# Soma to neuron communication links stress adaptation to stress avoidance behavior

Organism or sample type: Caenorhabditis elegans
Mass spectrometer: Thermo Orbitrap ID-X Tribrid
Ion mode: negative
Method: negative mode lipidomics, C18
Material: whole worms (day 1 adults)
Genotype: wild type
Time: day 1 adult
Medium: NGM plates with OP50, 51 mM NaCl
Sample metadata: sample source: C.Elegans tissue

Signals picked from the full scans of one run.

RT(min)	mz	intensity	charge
6.95	563.2348	3.8e5	1
6.95	574.4506	1.9e5	-
6.95	812.5345	5.1e4	-
6.95	587.3067	4.8e4	-
6.95	489.3063	4.5e4	-
6.97	587.4889	1.9e5	-
6.97	863.5181	9.6e4	1
6.97	353.3055	6.1e4	-
7.00	441.3580	4.3e5	1
7.00	517.2286	8.3e4	-
7.00	296.2673	4.7e4	-
7.03	775.4546	1.6e5	1
7.03	583.1888	1.3e5	1
7.03	325.1291	7.5e4	-
7.03	864.4791	7.1e4	-
7.03	645.2949	6.7e4	-
7.05	846.5279	1.8e5	1
7.05	760.5124	1.4e5	1
7.05	491.2492	1.3e5	-
7.05	339.3263	1.3e5	-
7.05	317.1967	1.3e5	-
7.05	836.4987	5.2e4	-
7.08	943.5492	2.2e5	1
7.08	428.3733	9.8e4	-
7.08	860.4886	9.2e4	-
7.08	796.5127	6.0e4	-
7.08	302.1689	5.3e4	-
7.08	367.1758	4.6e4	-
7.10	258.1425	4.7e4	-
7.10	545.3324	4.5e4	-
7.13	379.2825	1.3e5	-
7.13	349.1863	5.2e4	-
7.13	511.4000	4.9e4	-
7.13	415.1606	4.5e4	-
7.15	415.3423	3.4e5	1
7.15	323.2952	1.1e5	-
7.15	930.5463	8.7e4	-
7.18	455.2282	8.0e4	-
7.18	257.2394	6.4e4	-
7.18	483.3320	4.5e4	-
7.20	507.3660	3.9e5	1
7.20	503.2132	1.3e5	-
7.20	461.2751	1.2e5	-
7.20	425.2903	8.5e4	-
7.20	485.3114	7.6e4	-
7.20	411.3111	6.6e4	-
7.20	267.1600	6.5e4	-
7.20	459.2958	6.1e4	-
7.20	477.3063	5.0e4	-
7.20	543.3167	4.6e4	-
7.23	968.5614	3.3e5	1
7.23	423.3838	3.0e5	1
7.23	757.4801	2.3e5	-
7.23	459.2594	1.7e5	1
7.23	397.3317	1.6e5	-
7.23	385.1863	1.3e5	-
7.23	551.2703	5.2e4	-
7.23	448.2263	4.6e4	-
7.23	509.2597	4.6e4	-
7.25	313.2382	1.6e5	-
7.25	858.5849	1.1e5	-
7.25	501.2336	1.0e5	-
7.25	383.2434	9.4e4	-
7.25	387.2747	7.4e4	-
7.25	682.4443	6.6e4	-
7.25	420.2315	5.2e4	-
7.25	495.4050	4.9e4	-
7.28	455.2645	6.5e4	-
7.28	273.9784	5.8e4	-
7.28	469.2436	5.7e4	-
7.28	469.3165	5.5e4	-
7.28	499.3271	5.2e4	-
7.28	294.1790	5.0e4	-
7.28	411.2745	4.6e4	-
7.30	872.5434	2.0e5	1
7.30	361.2227	1.2e5	-
7.30	425.3994	5.3e4	-
7.33	786.5068	4.0e5	1
7.33	283.1185	2.5e5	-
7.33	886.6158	1.2e5	-
7.33	886.6045	1.0e5	-
7.33	583.1886	9.7e4	-
7.35	855.5016	1.9e5	-
7.35	601.5047	1.4e5	-
7.35	889.5339	6.4e4	-
7.35	274.1011	5.0e4	-
7.38	414.3584	1.5e5	-
7.41	457.4258	3.9e5	1
7.41	801.4706	1.1e5	1
7.41	720.4683	7.6e4	-
7.43	583.4576	1.1e5	-
7.43	760.5120	8.3e4	-
7.43	796.5124	8.2e4	-
7.43	314.0096	6.6e4	-
7.43	545.2599	6.3e4	-
7.43	748.5125	5.5e4	-
7.46	892.5303	2.1e5	1
7.46	455.3009	5.5e4	-
7.48	457.3165	5.4e4	-
7.48	401.2903	5.2e4	-
7.48	575.2703	4.9e4	-
7.48	295.1548	4.8e4	-
7.51	774.5069	8.7e4	-
7.51	388.2053	6.0e4	-
7.53	720.4597	2.6e5	1
7.53	918.5462	1.8e5	1
7.53	839.5527	1.4e5	-
7.53	489.2336	1.2e5	-
7.53	944.5612	6.7e4	-
7.53	429.2852	6.3e4	-
7.56	864.5652	2.9e5	-
7.56	270.2153	5.2e4	-
7.58	812.5216	3.5e5	1
7.58	601.5044	2.4e5	1
7.58	889.5336	5.2e4	-
7.58	474.2421	5.1e4	-
7.58	288.2923	4.9e4	-
7.58	589.2859	4.7e4	-
7.61	533.2963	1.2e5	-
7.61	377.2176	1.0e5	-
7.61	806.4968	8.4e4	-
7.61	561.3276	5.3e4	-
7.63	409.3319	5.3e4	-
7.63	439.3060	5.1e4	-
7.63	507.2806	4.9e4	-
7.66	872.5435	1.5e5	1
7.66	503.2857	1.2e5	-
7.66	756.5171	1.1e5	-
7.66	529.3013	7.0e4	-
7.66	478.2370	4.7e4	-
7.66	589.3588	4.7e4	-
7.69	415.2332	2.0e5	-
7.69	515.4675	1.2e5	-
7.69	746.4751	6.4e4	-
7.69	446.2472	5.8e4	-
7.69	409.2956	5.7e4	-
7.69	289.9925	5.4e4	-
7.69	311.1134	5.1e4	-
7.71	968.5616	2.5e5	1
7.71	763.4546	1.4e5	-
7.71	325.2382	1.1e5	-
7.71	669.4495	9.6e4	-
7.71	311.2589	9.5e4	-
7.71	573.2912	5.3e4	-
7.71	513.3064	4.7e4	-
7.71	658.4447	4.5e4	-
7.74	267.1236	1.1e5	-
7.76	736.4920	1.2e5	1
7.79	711.4469	1.8e5	-
7.79	748.5126	8.8e4	-
7.79	314.0097	5.5e4	-
7.81	912.5746	1.9e5	1
7.81	790.5020	1.1e5	-
7.81	337.2362	5.0e4	-
7.81	334.1585	4.7e4	-
7.84	793.5013	2.9e5	-
7.84	707.4649	1.5e5	-
7.84	459.3687	8.2e4	-
7.84	290.1324	5.2e4	-
7.86	531.2442	5.9e4	-
7.86	589.2864	5.4e4	-
7.86	517.2284	4.8e4	-
7.89	944.5615	2.6e5	1
7.89	455.3738	1.4e5	-
7.89	297.1705	9.0e4	-
7.89	865.5342	8.0e4	-
7.89	339.2536	7.1e4	-
7.89	353.3057	5.7e4	-
7.89	587.3068	4.9e4	-
7.89	509.2600	4.8e4	-
7.91	850.5592	4.2e5	1
7.91	733.4808	3.8e5	-
7.91	341.1965	1.4e5	-
7.91	737.4629	1.2e5	-
7.91	429.3217	4.6e4	-
7.94	762.5067	2.5e5	1
7.94	869.5171	1.2e5	-
7.94	434.2108	5.8e4	-
7.94	353.3420	4.9e4	-
7.94	439.3425	4.6e4	-
7.96	812.5222	4.7e5	1
7.96	848.5435	2.2e5	1
7.96	695.4647	1.5e5	-
7.96	340.2933	6.7e4	-
7.96	499.2543	6.2e4	-
7.96	358.1947	5.6e4	-
7.96	416.2003	5.5e4	-
7.96	381.3006	4.6e4	-
7.99	862.6142	1.3e5	1
7.99	471.2594	1.0e5	-
7.99	355.2121	8.2e4	-
7.99	863.5069	5.8e4	-
8.02	425.3267	9.9e4	-
8.02	515.3220	6.1e4	-
8.02	325.2746	5.9e4	-
8.04	696.4595	1.6e5	1
8.04	507.4777	1.1e5	-
8.04	745.4805	5.6e4	-
8.07	794.4966	3.9e5	1
8.07	442.3896	1.4e5	-
